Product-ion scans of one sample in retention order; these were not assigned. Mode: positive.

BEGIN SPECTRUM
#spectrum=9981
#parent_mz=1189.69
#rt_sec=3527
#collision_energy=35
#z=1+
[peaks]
683.50 [13]
733.70 [32]
765.71 [17]
827.33 [44]
1027.31 [19]
1157.63 [100]
END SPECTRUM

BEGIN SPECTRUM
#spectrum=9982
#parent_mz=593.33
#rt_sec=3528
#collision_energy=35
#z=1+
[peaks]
215.29 [14]
233.30 [11]
238.11 [28]
264.10 [16]
267.33 [15]
271.05 [14]
282.29 [13]
283.03 [35]
284.26 [14]
285.40 [11]
291.98 [11]
300.67 [24]
306.21 [11]
326.13 [16]
370.14 [34]
376.17 [11]
396.33 [94]
412.40 [19]
414.29 [32]
426.22 [22]
428.16 [17]
429.63 [13]
432.36 [38]
531.01 [16]
541.05 [29]
557.79 [58]
558.50 [15]
576.28 [100]
END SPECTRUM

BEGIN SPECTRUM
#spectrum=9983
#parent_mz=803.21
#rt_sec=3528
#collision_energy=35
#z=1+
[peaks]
246.16 [35]
348.40 [37]
353.30 [23]
373.21 [44]
493.41 [18]
511.24 [26]
512.31 [38]
550.96 [81]
554.43 [68]
571.28 [31]
595.10 [67]
610.61 [14]
622.93 [26]
770.33 [32]
774.66 [43]
784.03 [100]
786.22 [26]
END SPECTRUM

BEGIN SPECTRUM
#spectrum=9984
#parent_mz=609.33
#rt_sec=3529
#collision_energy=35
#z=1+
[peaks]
176.73 [3]
201.06 [4]
229.24 [5]
236.41 [4]
254.80 [4]
283.35 [5]
288.42 [4]
289.05 [9]
299.17 [3]
305.37 [3]
330.40 [4]
343.32 [8]
361.27 [5]
393.20 [7]
419.46 [5]
427.16 [5]
429.13 [9]
445.24 [16]
447.28 [18]
459.00 [4]
487.47 [3]
537.37 [5]
538.16 [10]
555.07 [11]
563.05 [4]
565.36 [17]
573.34 [22]
591.16 [100]
END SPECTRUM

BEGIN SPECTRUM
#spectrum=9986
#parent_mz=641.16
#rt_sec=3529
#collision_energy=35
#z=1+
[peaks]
211.18 [10]
265.27 [10]
303.24 [14]
319.02 [14]
357.13 [36]
373.26 [9]
417.03 [10]
439.24 [15]
449.12 [12]
466.17 [13]
479.17 [11]
501.42 [11]
526.32 [9]
545.64 [16]
569.06 [12]
579.53 [9]
580.99 [15]
587.02 [33]
596.09 [9]
597.30 [11]
604.77 [42]
605.42 [19]
606.41 [15]
622.66 [67]
623.39 [100]
624.21 [14]
625.33 [18]
631.45 [18]
END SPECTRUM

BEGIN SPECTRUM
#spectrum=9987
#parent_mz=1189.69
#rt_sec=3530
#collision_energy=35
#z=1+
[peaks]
605.94 [35]
729.44 [31]
736.33 [71]
767.01 [26]
906.64 [74]
927.57 [100]
1026.95 [23]
1077.78 [28]
1145.48 [84]
1157.73 [54]
END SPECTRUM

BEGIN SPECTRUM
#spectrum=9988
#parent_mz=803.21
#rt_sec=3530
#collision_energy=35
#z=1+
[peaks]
250.20 [68]
333.57 [20]
394.75 [44]
410.38 [57]
513.35 [14]
554.55 [100]
560.22 [44]
575.44 [43]
585.66 [41]
601.90 [52]
623.27 [51]
697.22 [12]
770.49 [32]
774.65 [20]
785.51 [29]
END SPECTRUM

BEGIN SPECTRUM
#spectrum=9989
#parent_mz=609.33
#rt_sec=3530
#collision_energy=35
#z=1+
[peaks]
254.98 [5]
271.42 [8]
283.43 [6]
287.24 [4]
288.15 [10]
289.06 [30]
297.09 [6]
301.34 [4]
309.53 [6]
316.38 [5]
331.43 [4]
343.19 [26]
345.13 [6]
370.95 [6]
393.43 [12]
411.46 [6]
417.30 [5]
429.36 [13]
447.29 [14]
475.37 [9]
494.83 [5]
538.02 [11]
547.45 [4]
555.14 [16]
565.31 [22]
573.36 [16]
591.19 [100]
597.45 [6]
END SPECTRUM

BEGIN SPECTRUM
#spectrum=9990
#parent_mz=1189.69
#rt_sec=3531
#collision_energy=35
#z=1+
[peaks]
398.14 [75]
431.37 [23]
471.80 [84]
574.36 [45]
580.54 [100]
683.85 [36]
720.61 [59]
792.82 [49]
828.79 [18]
878.50 [81]
937.53 [53]
1009.24 [33]
1010.53 [94]
1189.88 [59]
END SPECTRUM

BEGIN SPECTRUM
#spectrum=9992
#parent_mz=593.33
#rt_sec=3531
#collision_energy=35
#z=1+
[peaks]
227.11 [12]
229.32 [12]
253.11 [13]
255.05 [11]
257.04 [40]
265.02 [25]
267.20 [22]
277.25 [14]
281.10 [23]
283.19 [33]
285.22 [43]
297.30 [11]
301.13 [12]
349.22 [18]
367.08 [33]
369.27 [28]
377.34 [41]
395.28 [90]
411.15 [22]
412.74 [12]
413.39 [57]
429.37 [11]
431.23 [70]
447.35 [17]
520.86 [15]
539.23 [43]
557.25 [60]
575.33 [100]
END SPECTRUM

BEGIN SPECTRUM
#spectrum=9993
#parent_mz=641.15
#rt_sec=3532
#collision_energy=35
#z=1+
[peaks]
187.92 [7]
191.02 [9]
213.35 [14]
251.13 [7]
263.16 [8]
317.11 [10]
321.25 [21]
339.20 [10]
342.90 [15]
344.44 [9]
350.98 [7]
375.14 [19]
443.01 [8]
445.64 [9]
450.02 [14]
476.22 [6]
478.81 [13]
479.51 [23]
537.68 [9]
553.17 [8]
560.42 [9]
568.49 [11]
587.22 [54]
587.84 [14]
597.67 [7]
605.13 [41]
622.86 [100]
623.57 [37]
END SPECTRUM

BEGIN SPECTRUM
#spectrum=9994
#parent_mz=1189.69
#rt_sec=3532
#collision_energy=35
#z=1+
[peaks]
419.19 [18]
615.71 [28]
701.39 [18]
863.53 [18]
1026.67 [83]
1027.73 [55]
1043.17 [16]
1044.51 [100]
1058.64 [10]
1145.19 [45]
1157.34 [22]
1160.55 [16]
END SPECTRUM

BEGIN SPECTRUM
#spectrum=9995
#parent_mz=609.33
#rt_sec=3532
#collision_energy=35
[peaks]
211.38 [10]
245.02 [11]
255.29 [8]
280.97 [6]
283.30 [10]
288.01 [8]
289.16 [54]
303.10 [10]
309.15 [9]
343.26 [45]
345.22 [6]
353.36 [6]
365.25 [7]
429.53 [7]
445.19 [15]
447.24 [51]
465.10 [7]
489.51 [7]
505.45 [7]
517.56 [13]
537.48 [21]
538.21 [6]
555.38 [8]
565.16 [42]
573.38 [21]
590.76 [42]
591.41 [100]
592.25 [8]
END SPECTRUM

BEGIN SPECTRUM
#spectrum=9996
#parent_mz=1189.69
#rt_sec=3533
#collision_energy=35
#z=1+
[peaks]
405.94 [48]
447.77 [48]
571.29 [27]
647.58 [19]
873.19 [23]
957.13 [100]
1001.17 [27]
1027.58 [42]
1034.47 [98]
1042.38 [24]
1043.66 [63]
1158.59 [88]
1161.35 [65]
END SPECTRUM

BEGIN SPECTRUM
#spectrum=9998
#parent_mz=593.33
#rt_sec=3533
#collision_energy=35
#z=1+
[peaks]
182.97 [14]
213.24 [18]
255.17 [28]
257.19 [29]
265.25 [18]
267.15 [29]
281.28 [14]
283.30 [40]
285.24 [34]
301.27 [13]
309.23 [22]
339.33 [12]
359.36 [18]
367.14 [19]
369.27 [18]
377.16 [71]
395.33 [95]
411.37 [13]
412.68 [15]
413.35 [74]
429.27 [29]
431.20 [76]
447.10 [19]
521.72 [17]
539.19 [51]
557.22 [100]
574.86 [42]
575.50 [89]
END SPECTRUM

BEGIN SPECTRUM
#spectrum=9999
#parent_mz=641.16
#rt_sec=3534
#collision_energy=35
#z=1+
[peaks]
181.02 [10]
191.08 [5]
213.13 [6]
235.11 [13]
247.01 [9]
253.28 [6]
294.21 [10]
322.08 [7]
323.34 [6]
340.42 [24]
357.25 [10]
372.27 [6]
374.80 [5]
380.24 [6]
383.12 [8]
417.09 [8]
419.27 [15]
443.17 [10]
447.24 [9]
479.22 [13]
488.12 [22]
501.57 [12]
571.16 [8]
587.38 [17]
596.47 [12]
605.30 [34]
622.78 [100]
624.30 [10]
END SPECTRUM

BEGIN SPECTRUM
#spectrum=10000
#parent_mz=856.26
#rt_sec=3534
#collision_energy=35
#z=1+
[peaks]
295.31 [4]
339.13 [4]
357.08 [13]
380.98 [5]
443.20 [6]
461.07 [10]
465.10 [11]
482.89 [8]
501.01 [9]
561.57 [6]
567.54 [4]
568.97 [39]
586.98 [33]
604.99 [100]
621.33 [4]
622.46 [14]
623.11 [73]
640.68 [29]
712.05 [6]
731.41 [7]
749.61 [6]
766.68 [11]
784.73 [13]
801.35 [5]
802.80 [10]
811.44 [4]
820.17 [4]
840.67 [7]
END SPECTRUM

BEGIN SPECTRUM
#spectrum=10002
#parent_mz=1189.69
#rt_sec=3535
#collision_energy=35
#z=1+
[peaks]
425.37 [20]
564.11 [22]
602.54 [32]
635.88 [81]
651.39 [61]
683.85 [36]
701.37 [100]
861.58 [48]
863.49 [43]
903.53 [68]
958.34 [62]
991.39 [65]
1027.53 [32]
1146.68 [29]
1171.60 [36]
1172.62 [20]
END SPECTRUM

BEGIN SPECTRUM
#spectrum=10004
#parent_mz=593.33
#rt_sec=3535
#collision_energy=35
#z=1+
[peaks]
199.17 [9]
209.15 [7]
227.17 [8]
229.21 [16]
239.23 [8]
255.29 [8]
257.21 [16]
267.30 [11]
271.26 [8]
279.32 [10]
283.09 [22]
284.99 [20]
301.10 [11]
321.12 [10]
341.28 [6]
349.29 [7]
367.15 [15]
369.24 [8]
377.26 [25]
393.48 [7]
395.31 [54]
413.15 [45]
429.15 [17]
431.33 [62]
447.14 [14]
539.18 [25]
557.32 [59]
575.19 [100]
END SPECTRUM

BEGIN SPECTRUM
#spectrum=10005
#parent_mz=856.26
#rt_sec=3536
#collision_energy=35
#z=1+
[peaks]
303.30 [8]
339.03 [12]
357.17 [11]
374.98 [15]
393.00 [12]
417.32 [8]
443.20 [10]
479.11 [8]
501.00 [7]
502.70 [9]
520.95 [12]
524.54 [7]
536.88 [11]
543.32 [18]
551.05 [19]
567.41 [9]
568.83 [25]
586.91 [83]
604.42 [14]
605.09 [100]
622.41 [29]
623.13 [59]
640.79 [25]
687.85 [7]
748.98 [8]
767.06 [24]
784.74 [23]
838.27 [15]
END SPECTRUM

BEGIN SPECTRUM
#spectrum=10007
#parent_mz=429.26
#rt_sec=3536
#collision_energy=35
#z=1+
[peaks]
135.00 [8]
156.99 [9]
159.08 [7]
161.05 [10]
173.00 [12]
175.08 [7]
201.04 [10]
209.17 [7]
213.15 [15]
225.04 [7]
227.18 [10]
229.21 [8]
253.23 [12]
255.20 [48]
263.27 [7]
265.22 [22]
281.07 [10]
283.21 [100]
299.18 [6]
301.07 [5]
309.51 [5]
325.25 [6]
353.49 [6]
365.30 [11]
367.22 [11]
393.24 [14]
410.58 [9]
411.34 [56]
END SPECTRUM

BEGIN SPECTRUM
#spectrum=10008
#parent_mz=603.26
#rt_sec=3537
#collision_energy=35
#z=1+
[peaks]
180.89 [21]
199.05 [13]
200.93 [13]
224.87 [26]
236.80 [18]
239.08 [31]
257.07 [13]
259.20 [24]
276.99 [13]
294.71 [16]
295.36 [28]
310.89 [13]
320.16 [13]
341.34 [35]
347.09 [18]
368.71 [14]
402.74 [20]
405.15 [46]
423.43 [18]
439.30 [19]
455.39 [15]
456.24 [47]
457.28 [24]
567.02 [40]
570.25 [19]
577.91 [38]
585.20 [100]
586.62 [27]
END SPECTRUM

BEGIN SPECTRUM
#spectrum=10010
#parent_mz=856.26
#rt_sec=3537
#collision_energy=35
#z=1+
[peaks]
339.23 [9]
357.05 [9]
375.09 [4]
443.00 [6]
461.08 [10]
465.08 [5]
482.86 [8]
518.99 [4]
520.86 [5]
536.60 [7]
568.53 [5]
569.13 [22]
586.95 [40]
605.03 [100]
622.88 [52]
640.08 [8]
640.87 [25]
748.88 [8]
766.79 [17]
785.10 [10]
802.50 [5]
837.44 [5]
838.14 [4]
END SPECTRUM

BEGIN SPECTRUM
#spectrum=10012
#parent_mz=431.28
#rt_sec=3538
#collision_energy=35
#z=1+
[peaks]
159.07 [18]
161.00 [7]
173.09 [8]
187.14 [12]
189.06 [13]
199.31 [8]
203.16 [8]
225.08 [7]
227.24 [18]
229.19 [13]
255.38 [15]
257.11 [22]
265.17 [19]
267.10 [22]
283.11 [16]
285.10 [48]
297.11 [7]
301.22 [12]
351.41 [6]
359.14 [9]
367.27 [7]
369.22 [14]
377.30 [12]
378.13 [7]
385.36 [8]
392.12 [10]
395.23 [56]
413.17 [100]
END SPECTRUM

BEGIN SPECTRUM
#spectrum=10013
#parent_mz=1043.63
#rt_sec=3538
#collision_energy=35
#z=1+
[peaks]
491.46 [60]
674.93 [40]
701.35 [36]
717.49 [62]
719.71 [32]
739.57 [100]
777.37 [73]
861.64 [57]
886.90 [37]
989.16 [37]
999.36 [30]
1012.32 [80]
END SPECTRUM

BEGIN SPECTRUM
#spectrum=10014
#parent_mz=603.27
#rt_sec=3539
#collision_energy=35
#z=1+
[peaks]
176.86 [16]
213.15 [17]
231.09 [11]
238.95 [48]
241.17 [17]
253.42 [11]
259.02 [68]
273.02 [24]
277.06 [78]
295.10 [52]
311.15 [32]
405.13 [100]
439.19 [14]
441.29 [25]
456.11 [21]
456.93 [67]
472.46 [12]
483.41 [10]
493.41 [11]
521.65 [15]
541.52 [18]
542.32 [11]
543.18 [36]
571.05 [24]
575.30 [21]
582.91 [15]
584.47 [18]
585.30 [61]
END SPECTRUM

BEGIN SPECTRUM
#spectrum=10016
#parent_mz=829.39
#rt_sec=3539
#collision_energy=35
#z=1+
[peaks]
250.20 [100]
264.99 [6]
291.13 [4]
293.15 [28]
309.39 [3]
338.14 [7]
355.27 [7]
356.24 [24]
474.25 [58]
602.10 [3]
619.28 [19]
723.37 [76]
767.47 [3]
811.35 [28]
END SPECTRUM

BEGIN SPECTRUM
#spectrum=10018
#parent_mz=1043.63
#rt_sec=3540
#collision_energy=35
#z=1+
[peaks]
300.14 [14]
413.02 [39]
441.39 [21]
469.54 [35]
623.40 [52]
629.01 [28]
663.68 [60]
669.49 [44]
739.48 [47]
761.80 [58]
797.63 [74]
799.39 [93]
871.74 [49]
881.05 [43]
895.06 [23]
989.71 [44]
997.79 [100]
1001.89 [32]
END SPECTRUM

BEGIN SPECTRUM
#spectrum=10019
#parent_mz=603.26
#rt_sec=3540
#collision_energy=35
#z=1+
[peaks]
238.98 [15]
248.91 [8]
253.44 [9]
255.00 [7]
259.03 [10]
269.23 [8]
273.19 [8]
277.18 [74]
295.16 [74]
299.49 [7]
302.07 [9]
311.04 [16]
319.16 [11]
369.12 [7]
404.62 [11]
405.23 [41]
423.27 [35]
425.26 [8]
441.08 [32]
456.68 [31]
457.37 [16]
506.33 [11]
531.39 [7]
567.15 [9]
585.21 [100]
587.23 [13]
589.13 [15]
590.46 [19]
END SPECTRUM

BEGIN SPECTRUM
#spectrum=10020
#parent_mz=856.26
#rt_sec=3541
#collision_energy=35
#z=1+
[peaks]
338.75 [37]
340.09 [24]
357.05 [13]
375.10 [11]
375.75 [9]
443.02 [9]
519.43 [9]
520.32 [13]
537.08 [27]
555.15 [10]
565.31 [17]
569.07 [11]
570.18 [11]
586.94 [30]
588.07 [33]
605.00 [100]
606.18 [76]
622.91 [45]
624.05 [62]
640.27 [13]
640.99 [16]
641.88 [16]
649.99 [17]
739.83 [9]
785.02 [11]
786.00 [16]
804.09 [17]
821.50 [12]
END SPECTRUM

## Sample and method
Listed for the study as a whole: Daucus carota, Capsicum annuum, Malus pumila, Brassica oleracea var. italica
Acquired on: LTQ-FT (Thermo Fisher Scientific)
Sample: isolate: KDRI2022_SE62_KP009; tissue: fruit; organism: Capsicum annuum
Project: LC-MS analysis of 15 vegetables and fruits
